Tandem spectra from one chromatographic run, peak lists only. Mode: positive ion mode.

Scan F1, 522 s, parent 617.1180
strong (>30%): 617.1146
weak (<5%): 225.0448 299.0664 216.9120 540.0261 539.9894 184.8847 357.0629 300.0620 223.0699 283.0480 289.9123 302.0548 615.3664 223.0475 286.9994 226.9408 560.2366

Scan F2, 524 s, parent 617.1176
strong (>30%): 617.1166
weak (<5%): 301.0589 299.0629 225.0414 224.0586 357.0577 216.9118 200.9341 557.3811 373.0684 300.0561 300.0352 134.9990 184.8852 223.0544 207.0203 547.4855 615.3090

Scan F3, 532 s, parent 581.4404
strong (>30%): 581.4360
medium (5-30%): 184.8830 579.3455 226.9497 252.8858 242.8518
weak (<5%): 95.0736 120.9845 162.8964 305.8282 216.9203 163.1154 176.0256

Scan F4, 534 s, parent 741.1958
strong (>30%): 299.0593 359.0275 167.0510 239.0905
medium (5-30%): 300.0611 225.0377 344.9721 415.0364 301.0549 361.0278 355.0688 360.0268 281.0498 285.0068 240.0943 168.0511 356.0662 416.0399

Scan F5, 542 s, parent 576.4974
strong (>30%): 184.8877 135.0008 200.9529 226.9485 185.8934 133.0884 164.9192
medium (5-30%): 314.8700

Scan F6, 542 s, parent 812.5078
strong (>30%): 184.0685
medium (5-30%): 226.9536 639.4973 184.0382 576.4872 200.9420 216.9174 810.5878 404.8884 243.9434 640.4929 430.9014 750.5765 674.5519 365.1293 420.8876 462.0038 394.8713

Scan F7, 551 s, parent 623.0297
strong (>30%): 540.0032 623.0360 477.9892 393.9713
medium (5-30%): 475.9970 351.9583 226.9373 216.9175 331.9540 557.9997 413.9781 371.9719 415.9799 455.9862 476.9927 477.9321 541.0074 204.9635

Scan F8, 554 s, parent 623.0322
strong (>30%): 540.0093 623.0305 226.9488 477.9873 475.9924 558.0274 413.9724 218.9198 541.0135 158.9579 216.9196
medium (5-30%): 373.9647 289.9528 455.9833 331.9481 393.9693 284.8315 352.7995

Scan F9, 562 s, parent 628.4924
strong (>30%): 560.5011 561.5030
medium (5-30%): 226.9521 158.9603 218.9174 562.4625 561.4356 216.9178 530.3790 200.9453 562.5118 560.3406
weak (<5%): 222.9916 175.0240 352.8078 357.1379

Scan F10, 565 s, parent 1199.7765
strong (>30%): 1199.7789
weak (<5%): 1197.7466 1197.6893 166.0699 219.1637 842.4366 731.2393

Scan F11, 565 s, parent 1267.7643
strong (>30%): 1199.7880 1200.7770 1201.7834
medium (5-30%): 1202.7715 1201.6558 1203.7850 1267.7554 1200.5967 1200.4124
weak (<5%): 1204.8169 1264.1880

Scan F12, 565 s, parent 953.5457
strong (>30%): 563.2283 619.2955
medium (5-30%): 564.2303 675.3493 163.1118 675.3038 731.3961 732.4313 226.9530 620.2985 415.1788 676.3572 149.0578 729.3022 619.2312 471.2424 205.1191 416.1780

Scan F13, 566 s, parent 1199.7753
strong (>30%): 1199.7806
weak (<5%): 1197.7495 218.9125

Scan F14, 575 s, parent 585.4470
strong (>30%): 585.4431
medium (5-30%): 158.9598 226.9469 529.3559 264.2465 216.9184 265.2742 252.2597 243.9299 328.8985
weak (<5%): 483.3679 176.0677 184.8870 312.0347 314.9881

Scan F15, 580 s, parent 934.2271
strong (>30%): 931.2208 932.2205 930.2286
medium (5-30%): 934.2297 226.9474 931.0453
weak (<5%): 932.0607

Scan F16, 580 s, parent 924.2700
strong (>30%): 355.0674 299.0589 226.9483 359.0246 371.0981 429.0874
medium (5-30%): 356.0721 284.9954 373.0681 372.0977 300.0651 358.9739 158.9591 216.9211 223.0586 361.0215 357.0639 225.0391

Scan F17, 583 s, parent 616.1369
strong (>30%): 616.1372
medium (5-30%): 357.0602 240.0921 358.0626 613.4753 301.0570 299.0575 300.0583 241.0846 286.9945 167.0485 226.9438 359.0591 420.9869 239.0882 302.0621 286.0096 355.0611

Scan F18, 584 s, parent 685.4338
strong (>30%): 685.4329

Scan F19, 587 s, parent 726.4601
strong (>30%): 685.4326 686.4363
medium (5-30%): 687.4387

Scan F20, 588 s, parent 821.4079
strong (>30%): 685.4345 686.4355
medium (5-30%): 687.4411 685.3127
weak (<5%): 158.9579

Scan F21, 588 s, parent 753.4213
strong (>30%): 685.4327 686.4370
medium (5-30%): 687.4520 226.9508 158.9586 615.5014 607.4072
weak (<5%): 218.9152 618.5387

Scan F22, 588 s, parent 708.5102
strong (>30%): 495.2672 551.3212 607.3882 663.4484
medium (5-30%): 552.3259 496.2646 200.9518 552.2847 608.3909 158.9618 664.4553 439.1913 226.9434 216.9153 440.2098 663.3455 496.1988 607.2446

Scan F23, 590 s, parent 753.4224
strong (>30%): 685.4368 686.4343
medium (5-30%): 615.4952 226.9545 216.9131 687.4460 158.9562
weak (<5%): 244.9819 618.5493 200.9537 216.8835 552.3455 687.4008 686.3333 616.5191

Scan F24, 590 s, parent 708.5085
strong (>30%): 495.2628 551.3280 663.4438 200.9445 552.3364 607.3935 608.3964
medium (5-30%): 439.2047 496.2697 664.4565 607.3401 641.5203 200.9196 216.9173 608.3621 134.9986 641.4822 226.9551

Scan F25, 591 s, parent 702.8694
strong (>30%): 226.9492 158.9618
medium (5-30%): 362.9182 200.9501
weak (<5%): 294.9209

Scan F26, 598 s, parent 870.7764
strong (>30%): 226.9502 362.9274
medium (5-30%): 869.2073 430.9112 566.8777 158.9574 362.8976 336.9224 216.9221 352.8821 498.8977 200.9429 294.9350 598.9016 363.9258 396.9245 805.5659 394.7814

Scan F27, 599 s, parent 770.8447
strong (>30%): 226.9471
medium (5-30%): 362.9266 158.9588
weak (<5%): 430.9142 294.9363

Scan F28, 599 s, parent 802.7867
strong (>30%): 226.9501
medium (5-30%): 158.9629 362.9174 200.9504 270.9731 132.9781 324.9109 158.9417 227.9543 191.0677
weak (<5%): 216.9119 224.9739 460.8611 123.1152 396.9347 268.9608 335.1454 352.8941

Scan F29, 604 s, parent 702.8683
strong (>30%): 226.9489
medium (5-30%): 632.5565 158.9611 633.5460
weak (<5%): 430.9161 362.9244 294.9416 634.5718

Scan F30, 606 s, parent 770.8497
strong (>30%): 226.9480 632.5600
medium (5-30%): 633.5598 158.9586 362.9289 430.9096 634.5707 634.5281 294.9382
weak (<5%): 227.9545 216.8888

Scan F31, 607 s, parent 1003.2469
strong (>30%): 1003.2476
medium (5-30%): 355.0688 371.0970
weak (<5%): 356.0653 357.0562 359.0249 429.0833 226.9500 361.0260 299.0600 285.0067 372.1031 223.0664 498.8997 430.9195 358.0656 167.0581 225.0407

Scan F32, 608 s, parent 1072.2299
strong (>30%): 541.1174 1004.2399 226.9492 1003.2575 1005.2444 542.1168 507.1021 543.1204
medium (5-30%): 1006.2488 615.1301 433.0800 467.0986 581.1136 1004.1706 294.9402 362.9093 216.9124 508.0931

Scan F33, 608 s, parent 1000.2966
strong (>30%): 355.0640 226.9469 359.0247 299.0573 356.0703 223.0629 373.0832
medium (5-30%): 429.0838 371.1014 300.0657 216.9174 167.0559 360.0343 285.0067 158.9589 357.0538 445.1095 362.9050

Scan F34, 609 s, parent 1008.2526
strong (>30%): 1005.2487 226.9487 1006.2512 1004.2411
medium (5-30%): 1008.2502 430.9093 1005.1044 1006.1090 270.9710 158.9621 362.9173 294.9492 430.8708 226.8792 600.9077 464.8690 1004.0953 404.9238

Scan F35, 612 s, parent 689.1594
strong (>30%): 689.1584
medium (5-30%): 361.0223 359.0266 239.0907 686.4421 360.0247 431.0836 225.0420 167.0537 357.0626 685.4341
weak (<5%): 299.0598 362.0237 241.0885 355.0744 356.0663 226.9504 301.0593

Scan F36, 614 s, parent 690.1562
strong (>30%): 690.1589
medium (5-30%): 216.9215 226.9491 361.0251 360.0226 359.0258 686.4421 240.0909 687.4370 301.0577 239.0900 167.0482 358.0716 158.9580 357.0669
weak (<5%): 227.0372 343.0113 362.0311

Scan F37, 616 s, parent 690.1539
strong (>30%): 690.1589 226.9451
medium (5-30%): 216.9200 362.0142 359.0139 361.0227 686.4438 158.9596 225.0431 239.0898 167.0495 360.0349 687.4451 280.9858 285.0046 356.0689 301.0549 352.9130

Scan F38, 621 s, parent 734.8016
strong (>30%): 226.9487 158.9606
medium (5-30%): 294.9341 200.9531 362.9086 667.5224 270.9810 259.0877 673.4897 175.0306 189.0000 177.0406 691.5165 431.9279 498.9004 120.9871 260.9377
weak (<5%): 236.1368

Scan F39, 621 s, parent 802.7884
strong (>30%): 226.9501
medium (5-30%): 362.9201 158.9620 294.9389 200.9454 430.8980 270.9554 325.0149 338.9659 200.9734 404.9224 488.8676
weak (<5%): 258.9588 326.8970 602.5975 256.9412 329.0142 428.8555

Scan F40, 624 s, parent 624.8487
strong (>30%): 622.0338 226.9493 216.9206 158.9571
medium (5-30%): 623.0369 540.0078 622.9975 218.9142 340.3536 456.0041 393.9698 200.9286 455.9716 294.9389 330.9678 341.3635 289.9318 541.0177

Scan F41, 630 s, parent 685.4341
strong (>30%): 685.4365 359.0278
medium (5-30%): 225.0329 158.9575 361.0191 226.9514 429.1006 226.9346 355.0579 200.9440 240.0814 430.0934 176.0650 226.8994 299.0647 167.0428 239.0750 168.0423

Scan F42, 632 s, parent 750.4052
strong (>30%): 709.3800 711.3848 710.3907
medium (5-30%): 712.3786 226.9475 270.9828 750.4116 713.3912 158.9595 134.9954 216.9211
weak (<5%): 200.9476 710.2405 362.9229

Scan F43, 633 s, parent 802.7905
strong (>30%): 226.9489
medium (5-30%): 362.9127 158.9679 158.9507 294.9326 430.9126 270.9774 621.4941 392.8863 227.9427 224.9731 392.8598 162.0238 111.0778 352.8582
weak (<5%): 326.0328 270.9508 433.8586

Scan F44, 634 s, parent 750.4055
strong (>30%): 709.3820 710.3715 711.3816 226.9511
medium (5-30%): 712.3784 616.5621 158.9597 216.9219 134.9964 710.2776 243.9426 617.5508 258.0279 711.2742 695.2877 270.9729
weak (<5%): 694.3362 710.2013

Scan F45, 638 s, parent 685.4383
strong (>30%): 685.4377
medium (5-30%): 226.9498 158.9563 216.9155 359.0197 616.5491 360.0120 218.9185 617.5719
weak (<5%): 355.0789 134.9978 615.5510

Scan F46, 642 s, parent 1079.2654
strong (>30%): 1077.2642 1079.2585
medium (5-30%): 226.9497 1077.0695 357.0683 373.0995
weak (<5%): 362.9226

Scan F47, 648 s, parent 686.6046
strong (>30%): 226.9518 619.5404 620.5385 359.0305 619.4806 158.9603 311.9266 134.9971 416.9786 167.0533 216.9221 270.9693 623.5415 248.9747 270.8810 284.9985 149.0470
medium (5-30%): 314.9746

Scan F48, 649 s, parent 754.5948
strong (>30%): 686.6061 687.6166
medium (5-30%): 226.9480 686.5349 688.6185 687.5474 200.9531 216.9297 158.9589 711.3732 686.4600 620.5196 243.9378 686.4347 616.5984 689.6308 619.5372 619.4426

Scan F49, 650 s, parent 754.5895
strong (>30%): 686.6046 687.5991
medium (5-30%): 226.9471 158.9605 688.5908 687.4319 619.5148 228.9491 711.3848
weak (<5%): 227.9588 550.9884 167.0526

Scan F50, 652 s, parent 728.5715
strong (>30%): 660.5831 661.5850
medium (5-30%): 685.4321 662.5961 686.4031 660.4797
weak (<5%): 661.4952 687.4293

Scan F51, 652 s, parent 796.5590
strong (>30%): 660.5852 661.5856
medium (5-30%): 662.5968 226.9465
weak (<5%): 660.4261

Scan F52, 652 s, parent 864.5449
strong (>30%): 226.9480 158.9576 660.5895
medium (5-30%): 661.6052 662.5850 159.9700 238.9439 200.9404
weak (<5%): 336.9176 660.4377 158.0096 386.9447 794.9854

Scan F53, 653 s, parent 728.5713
strong (>30%): 660.5865 661.5908
medium (5-30%): 662.5956 685.4330 660.4495 686.4403

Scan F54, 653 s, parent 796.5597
strong (>30%): 660.5814 661.5893
medium (5-30%): 662.5902 660.4150

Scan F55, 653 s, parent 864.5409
strong (>30%): 226.9488 158.9585 660.5857
medium (5-30%): 661.5743 226.8966
weak (<5%): 660.4745 160.9667 227.9514 256.9605

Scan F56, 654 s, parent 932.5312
strong (>30%): 226.9478 158.9587
medium (5-30%): 660.5832 294.9240 662.5892 661.5845

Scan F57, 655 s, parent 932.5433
strong (>30%): 226.9495 158.9591
medium (5-30%): 660.5914 294.9345 661.6005

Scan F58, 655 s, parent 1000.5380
strong (>30%): 226.9490
medium (5-30%): 158.9597 294.9371 362.9190 660.5748
weak (<5%): 227.9498

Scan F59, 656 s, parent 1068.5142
strong (>30%): 226.9495
medium (5-30%): 158.9601 294.9348 362.9231
weak (<5%): 362.8701

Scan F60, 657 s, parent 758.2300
strong (>30%): 299.0615 239.0939 359.0272 167.0522 225.0426
medium (5-30%): 415.0361 300.0602 226.9512 355.0702 360.0201 344.9841 240.0964 503.1061 429.0901 281.0545 361.0285 149.0402 216.9220

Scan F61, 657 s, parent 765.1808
strong (>30%): 763.1705 765.1800
medium (5-30%): 226.9484 158.9569 363.0193
weak (<5%): 762.9943 292.9672 421.9991 227.0430 167.0477 226.0325

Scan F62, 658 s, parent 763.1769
strong (>30%): 763.1756
medium (5-30%): 226.9490 167.0496 299.0588 300.0572 361.0298 239.0909 360.0060 301.0553 359.0248 241.0939 216.9233 158.9641 360.0308 225.0387 226.9110 355.0657 416.0402

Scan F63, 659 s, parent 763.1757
strong (>30%): 763.1804
medium (5-30%): 299.0573 301.0604 300.0588 226.9487 239.0920 361.0172 359.0304 225.0401 167.0508 216.9198 360.0138 149.0385 285.0012 168.0577 431.0738 281.0464 356.0744

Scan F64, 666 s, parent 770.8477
strong (>30%): 226.9479
medium (5-30%): 158.9585 362.9218 430.9143 294.9361

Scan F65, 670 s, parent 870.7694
strong (>30%): 226.9465
medium (5-30%): 158.9593 294.9411 362.9179 256.9619 430.9184 135.0023 270.9703 472.8280 430.8891 200.9436 160.0385 596.4828

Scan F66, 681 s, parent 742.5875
strong (>30%): 674.6072 226.9498 675.5913
medium (5-30%): 270.9687 200.9494 675.5278 676.6035 269.9943 158.9604 135.0005 336.9036 440.3551 338.9531 311.0100
weak (<5%): 265.9541 696.6004 172.9563 294.9448

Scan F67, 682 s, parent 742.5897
strong (>30%): 674.6055 675.6036
medium (5-30%): 676.6147 200.9478 226.9463 674.4775 270.9678 696.5926 675.5137 677.6046 676.5663 269.9936 135.0018 670.6122
weak (<5%): 440.3425 344.2433 676.5000 268.9437

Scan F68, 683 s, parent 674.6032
strong (>30%): 674.6078
medium (5-30%): 200.9516 671.5985 129.9834 226.9508 672.6209 134.9951 268.9610 270.9599 270.9825 336.9248 267.0647 158.9587
weak (<5%): 266.9716

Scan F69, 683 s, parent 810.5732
strong (>30%): 674.6000 675.6064
medium (5-30%): 676.6182 200.9489 158.9578 226.9448
weak (<5%): 270.9785 268.9798

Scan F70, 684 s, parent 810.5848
strong (>30%): 674.6015 675.6116
medium (5-30%): 676.6144 226.9490 270.9781 200.9508 671.6169

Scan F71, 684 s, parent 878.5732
strong (>30%): 158.9618 226.9507
medium (5-30%): 674.6086 675.6019 270.9765 159.9596 158.9286 812.4803 336.9296
weak (<5%): 336.8996 696.6049

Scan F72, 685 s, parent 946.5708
strong (>30%): 226.9475 158.9609
medium (5-30%): 674.5843 294.9356 674.6094 200.9510 675.5755 675.6221 676.6198
weak (<5%): 227.9531 270.9759

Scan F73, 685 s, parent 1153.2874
strong (>30%): 1151.2955 226.9481 1153.2900
medium (5-30%): 362.9264 294.9359 430.9142 372.0995 1151.0769 226.9104 498.8951 158.9620 355.0752 608.8700 674.6093 227.9530 135.0094 474.9258 475.9469

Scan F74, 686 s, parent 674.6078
strong (>30%): 674.6050
medium (5-30%): 200.9507 671.6117 134.9953 671.5421 672.6202
weak (<5%): 336.9081 270.9841 158.9612 226.9510

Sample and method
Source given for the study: animalia
Mass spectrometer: maXis
Preparation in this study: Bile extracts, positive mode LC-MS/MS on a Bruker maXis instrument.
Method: positive mode LC-MS/MS, maXis
Material: bile
Study: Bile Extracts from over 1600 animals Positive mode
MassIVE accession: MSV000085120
